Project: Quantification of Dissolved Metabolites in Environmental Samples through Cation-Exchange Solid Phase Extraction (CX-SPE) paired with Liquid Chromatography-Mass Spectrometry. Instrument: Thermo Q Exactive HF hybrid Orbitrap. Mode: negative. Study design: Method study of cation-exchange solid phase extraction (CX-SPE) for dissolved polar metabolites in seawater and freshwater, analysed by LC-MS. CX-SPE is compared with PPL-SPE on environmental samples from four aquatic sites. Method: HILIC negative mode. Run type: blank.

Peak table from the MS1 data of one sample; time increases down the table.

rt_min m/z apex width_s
15.22 212.133 7.1e4 24
15.22 61.017 5.6e4 13
15.22 117.020 4.8e4 18
15.22 187.098 4.2e4 46
15.22 157.086 3.5e4 7
15.27 158.016 4.2e4 155
15.28 61.036 6.0e4 72
15.28 61.009 3.6e4 17
15.30 114.019 1.3e5 88
15.30 370.864 6.6e4 38
15.30 61.027 6.3e4 18
15.30 227.098 5.5e4 24
15.30 172.070 3.7e4 8
15.30 182.047 3.7e4 40
15.31 210.932 8.6e4 33
15.33 61.115 2.0e5 9
15.33 141.000 1.6e5 247
15.33 174.954 1.1e5 70
15.33 330.871 9.0e4 70
15.33 212.876 7.1e4 15
15.33 211.278 7.0e4 14
15.33 132.019 5.1e4 27
15.33 199.073 5.0e4 25
15.33 207.088 4.7e4 45
15.33 131.043 3.7e4 14
15.33 73.016 3.6e4 10
15.33 112.051 3.5e4 12
15.36 61.001 2.0e5 10
15.36 436.835 5.3e4 45
15.36 117.020 5.3e4 9
15.36 227.104 5.0e4 14
15.36 188.094 4.9e4 14
15.36 242.105 4.4e4 21
15.38 61.998 8.1e4 84
15.38 114.935 8.0e4 7
15.38 109.941 5.8e4 64
15.40 79.029 6.5e4 23
15.44 96.984 1.1e5 201
15.46 114.935 1.0e5 6
15.46 250.037 3.6e4 14
